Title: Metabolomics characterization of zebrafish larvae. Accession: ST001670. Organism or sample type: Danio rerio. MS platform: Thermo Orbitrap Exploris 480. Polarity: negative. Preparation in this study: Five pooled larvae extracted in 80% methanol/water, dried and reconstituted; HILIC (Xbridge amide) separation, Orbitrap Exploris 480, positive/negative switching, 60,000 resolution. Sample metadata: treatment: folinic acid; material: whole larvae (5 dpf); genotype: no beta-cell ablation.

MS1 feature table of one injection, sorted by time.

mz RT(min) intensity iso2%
92.727 2.69 1.6e5 -
179.844 2.69 1.5e5 -
303.681 2.69 1.5e5 -
181.842 2.69 1.4e5 -
325.083 2.69 1.3e5 -
260.780 2.69 1.3e5 -
278.107 2.69 1.3e5 -
196.998 2.69 1.2e5 -
258.938 2.69 1.1e5 -
393.007 2.69 1.1e5 -
290.197 2.69 1.1e5 -
315.694 2.69 1.1e5 -
348.149 2.69 1.0e5 -
290.143 2.69 8.9e4 -
427.097 2.69 8.2e4 -
158.939 2.69 6.6e4 -
239.033 2.69 6.4e4 -
427.176 2.69 5.8e4 -
815.674 2.69 5.8e4 -
295.155 2.69 5.5e4 -
304.213 2.69 5.4e4 -
167.028 2.70 3.0e5 -
159.103 2.70 2.6e5 -
401.161 2.70 1.9e5 -
333.192 2.70 1.4e5 -
301.683 2.70 1.2e5 -
305.679 2.70 1.0e5 -
411.115 2.70 9.4e4 -
260.936 2.70 8.6e4 -
429.095 2.70 7.5e4 -
176.850 2.70 5.5e4 -
171.848 2.71 3.6e5 -
336.149 2.71 1.8e5 -
201.041 2.71 1.3e5 -
384.185 2.71 8.4e4 -
305.070 2.71 5.7e4 -
342.059 2.71 5.5e4 -
157.087 2.72 3.8e5 -
226.021 2.72 1.2e5 -
871.532 2.72 1.2e5 -
384.102 2.72 7.0e4 -
138.050 2.72 6.8e4 -
173.118 2.73 3.9e5 -
264.935 2.73 3.4e5 -
266.933 2.73 3.4e5 -
216.981 2.73 1.9e5 -
187.134 2.73 1.9e5 -
507.202 2.73 1.6e5 -
298.941 2.73 1.4e5 -
299.186 2.73 1.3e5 -
301.166 2.73 1.2e5 -
298.959 2.73 9.8e4 -
519.259 2.73 9.8e4 -
167.035 2.73 8.1e4 -
270.117 2.73 7.0e4 -
240.161 2.73 6.5e4 -
167.020 2.73 5.9e4 -
310.097 2.75 3.9e5 -
183.502 2.75 2.8e5 -
246.992 2.75 2.5e5 -
258.782 2.75 2.4e5 -
519.203 2.75 2.2e5 -
397.114 2.75 2.0e5 -
392.084 2.75 1.8e5 -
165.056 2.75 1.6e5 -
387.145 2.75 1.5e5 -
292.094 2.75 1.3e5 -
368.012 2.75 1.3e5 -
300.939 2.75 1.2e5 -
243.124 2.75 1.1e5 -
256.784 2.75 1.1e5 -
135.043 2.75 8.0e4 -
174.086 2.75 7.6e4 -
417.213 2.75 7.5e4 -
173.046 2.75 6.6e4 -
409.117 2.75 6.3e4 -
163.040 2.75 5.5e4 -
229.145 2.76 6.1e5 -
288.055 2.76 6.1e5 -
326.270 2.76 6.0e5 -
184.001 2.76 4.6e5 -
140.986 2.76 3.5e5 -
313.050 2.76 2.5e5 -
165.019 2.76 2.5e5 -
114.936 2.76 2.2e5 -
117.092 2.76 2.1e5 -
216.263 2.76 1.9e5 -
189.077 2.76 1.9e5 -
247.003 2.76 1.6e5 -
93.021 2.76 1.3e5 -
334.133 2.76 1.1e5 -
773.534 2.76 1.1e5 -
196.536 2.76 9.6e4 -
322.133 2.76 8.7e4 -
92.838 2.76 8.2e4 -
200.031 2.76 7.5e4 -
347.208 2.76 7.2e4 -
199.098 2.77 5.7e5 -
275.150 2.77 2.9e5 -
186.067 2.77 2.2e5 -
172.007 2.77 1.6e5 -
143.483 2.77 1.5e5 -
187.098 2.77 1.2e5 -
188.002 2.77 1.0e5 -
296.962 2.77 9.4e4 -
285.171 2.77 9.1e4 -
897.549 2.77 8.6e4 -
215.092 2.77 8.3e4 -
155.108 2.77 5.6e4 -
261.008 2.78 6.0e5 -
216.012 2.78 4.6e5 -
309.280 2.78 3.6e5 -
286.969 2.78 3.4e5 -
311.071 2.78 3.1e5 -
183.103 2.78 3.0e5 -
265.110 2.78 2.0e5 -
92.727 2.78 1.9e5 -
255.124 2.78 1.6e5 -
537.213 2.78 1.5e5 -
192.034 2.78 1.5e5 -
211.134 2.78 1.4e5 -
143.979 2.78 1.3e5 -
329.270 2.78 1.2e5 -
112.015 2.78 1.1e5 -
379.252 2.78 1.0e5 -
287.150 2.78 9.5e4 -
310.133 2.78 9.4e4 -
201.113 2.78 9.1e4 -
316.991 2.78 8.9e4 -
288.352 2.78 8.9e4 -
127.004 2.78 8.2e4 -
304.660 2.78 7.3e4 -
545.279 2.78 7.2e4 -
127.040 2.78 6.6e4 -
331.140 2.78 6.0e4 -
202.091 2.78 5.8e4 -
101.024 2.79 3.8e5 -
193.051 2.79 3.1e5 -
364.122 2.79 1.6e5 -
241.108 2.79 1.5e5 -
170.082 2.79 1.5e5 -
250.076 2.79 1.4e5 -
224.060 2.79 1.3e5 -
153.086 2.79 1.3e5 -
269.746 2.79 1.0e5 -
197.082 2.79 9.1e4 -
346.162 2.79 8.3e4 -
303.138 2.79 7.6e4 -
201.077 2.79 6.9e4 -
403.197 2.79 6.0e4 -
419.229 2.79 6.0e4 -
300.157 2.80 3.6e5 -
475.066 2.80 3.5e5 -
204.067 2.80 2.1e5 -
294.062 2.80 1.5e5 -
313.636 2.80 9.6e4 -
550.278 2.80 9.1e4 -
271.155 2.80 7.6e4 -
221.800 2.80 5.6e4 -
156.041 2.80 5.5e4 -
215.020 2.81 4.5e5 -
399.145 2.81 4.0e5 -
571.117 2.81 2.5e5 -
265.978 2.81 2.2e5 -
267.976 2.81 2.1e5 -
472.114 2.81 1.4e5 -
220.055 2.81 1.3e5 -
168.041 2.81 1.3e5 -
257.139 2.81 1.3e5 -
384.980 2.81 1.2e5 -
224.026 2.81 1.0e5 -
189.529 2.81 7.9e4 -
593.369 2.81 7.6e4 -
226.145 2.81 7.5e4 -
310.283 2.81 7.3e4 -
353.042 2.81 7.2e4 -
249.048 2.81 7.0e4 -
273.171 2.81 5.9e4 -
253.075 2.81 5.4e4 -
517.211 2.83 5.9e5 -
238.076 2.83 4.8e5 -
251.059 2.83 4.7e5 -
264.091 2.83 3.6e5 -
222.029 2.83 3.3e5 -
378.168 2.83 3.3e5 -
265.075 2.83 3.1e5 -
378.069 2.83 2.1e5 -
106.041 2.83 2.0e5 -
241.073 2.83 1.8e5 -
246.073 2.83 1.6e5 -
214.833 2.83 1.4e5 -
257.102 2.83 1.3e5 -
489.082 2.83 1.3e5 -
200.056 2.83 1.3e5 -
212.835 2.83 1.2e5 -
297.057 2.83 1.1e5 -
236.093 2.83 1.1e5 -
471.071 2.83 1.1e5 -
413.182 2.83 8.8e4 -
591.354 2.83 8.6e4 -
